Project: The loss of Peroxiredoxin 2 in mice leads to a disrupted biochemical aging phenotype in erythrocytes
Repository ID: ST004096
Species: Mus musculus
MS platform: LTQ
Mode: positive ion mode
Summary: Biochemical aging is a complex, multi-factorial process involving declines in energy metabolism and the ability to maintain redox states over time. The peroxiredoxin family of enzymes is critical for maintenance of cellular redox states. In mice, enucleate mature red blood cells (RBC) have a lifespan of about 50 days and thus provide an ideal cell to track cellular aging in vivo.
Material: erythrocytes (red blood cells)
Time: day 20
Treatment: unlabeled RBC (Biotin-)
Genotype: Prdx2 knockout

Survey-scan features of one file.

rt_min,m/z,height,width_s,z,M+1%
0.53,146.2,8.9e5,6,-,-
0.54,150.9,2.9e5,4,-,-
0.54,105.0,1.8e5,4,1,14
0.54,166.9,1.0e5,4,-,-
0.54,138.9,7.3e4,4,-,-
0.55,136.9,1.1e5,4,-,-
0.55,119.0,1.0e5,4,-,-
0.55,164.9,8.1e4,4,-,-
0.57,147.1,4.4e5,2,1,11
0.57,133.1,1.3e5,3,-,-
0.63,168.8,6.5e5,3,-,-
0.63,326.8,2.1e5,4,1,7
0.63,510.6,1.9e5,3,1,11
0.63,562.5,1.6e5,4,1,17
0.63,714.4,1.1e5,3,1,22
0.63,594.5,1.0e5,3,1,22
0.63,546.6,8.8e4,4,-,-
0.63,374.7,8.1e4,3,-,-
0.63,580.6,7.8e4,3,1,22
0.63,462.7,7.0e4,4,1,11
0.64,123.0,9.7e5,3,-,-
0.64,190.8,9.2e5,3,1,3
0.64,107.0,8.2e5,4,1,2
0.64,206.9,4.4e5,3,-,-
0.64,274.8,4.3e5,3,1,6
0.64,258.9,3.3e5,4,-,-
0.64,342.7,3.0e5,4,-,-
0.64,358.7,2.9e5,3,-,-
0.64,494.6,2.4e5,3,1,9
0.64,152.9,2.3e5,4,-,-
0.64,426.7,2.2e5,3,-,-
0.64,290.8,2.1e5,3,-,-
0.64,410.7,2.0e5,4,1,9
0.64,227.0,1.9e5,3,-,-
0.64,646.5,1.8e5,3,1,17
0.64,578.5,1.7e5,3,-,-
0.64,125.0,1.6e5,3,-,-
0.64,242.9,1.5e5,4,-,-
0.64,478.7,1.5e5,4,-,-
0.64,662.5,1.4e5,3,1,17
0.64,630.5,1.2e5,4,1,14
0.64,442.6,1.2e5,3,1,10
0.64,730.4,1.1e5,3,1,27
0.64,208.9,1.1e5,3,-,-
0.64,171.0,1.1e5,5,-,-
0.64,526.5,1.0e5,3,1,9
0.64,310.8,9.5e4,5,-,-
0.64,360.8,8.2e4,3,-,-
0.64,344.7,8.2e4,4,-,-
0.64,746.3,7.7e4,3,1,42
0.64,798.4,7.3e4,4,-,-
0.64,512.6,6.9e4,3,1,13
0.64,732.5,6.8e4,3,1,17
0.65,189.2,1.8e6,3,-,-
0.65,236.2,1.4e5,1,1,12
0.65,159.0,7.6e4,5,-,-
0.65,104.1,2.8e6,2,1,6
0.65,175.0,9.8e5,2,1,8
0.65,198.1,1.1e5,2,-,-
0.65,213.0,7.6e4,1,-,-
0.66,133.1,2.3e5,1,-,-
0.66,185.1,1.2e5,1,-,-
0.66,164.0,1.1e5,1,-,-
0.66,156.1,8.8e4,2,-,-
0.66,172.0,7.2e4,2,-,-
0.66,399.1,7.0e4,1,-,-
0.66,147.1,2.1e6,1,1,16
0.66,134.1,5.9e5,1,1,10
0.66,126.1,8.2e4,3,-,-
0.67,226.1,3.7e5,2,-,-
0.67,210.1,2.6e5,2,-,-
0.67,120.1,2.4e5,2,-,-
0.68,205.1,8.1e5,3,1,8
0.68,258.1,4.1e5,2,-,-
0.68,204.2,1.5e5,3,-,-
0.68,276.9,1.2e5,2,1,25
0.68,397.0,8.5e4,2,1,18
0.68,99.2,7.7e4,4,-,-
0.68,285.9,1.3e6,2,1,8
0.68,162.1,7.3e5,2,1,11
0.68,187.9,1.2e5,2,-,-
0.68,472.7,9.2e4,3,1,28
0.68,373.7,8.0e4,3,-,-
0.68,338.2,7.8e4,2,-,-
0.68,261.0,7.7e4,4,-,-
0.68,268.1,7.5e4,2,-,-
0.68,117.0,7.3e4,7,-,-
0.69,170.0,7.5e5,3,-,-
0.69,357.0,4.3e5,2,1,15
0.69,201.9,3.5e5,2,-,-
0.69,152.1,2.6e5,3,-,-
0.69,374.8,2.6e5,2,1,13
0.69,339.0,2.2e5,2,1,17
0.69,169.2,1.9e5,3,-,-
0.69,356.1,1.8e5,2,-,-
0.69,151.2,1.1e5,5,-,-
0.69,220.0,8.7e4,3,1,27
0.69,187.2,7.4e4,4,-,-
0.70,118.1,2.1e6,2,1,7
0.70,176.1,2.0e5,2,1,11
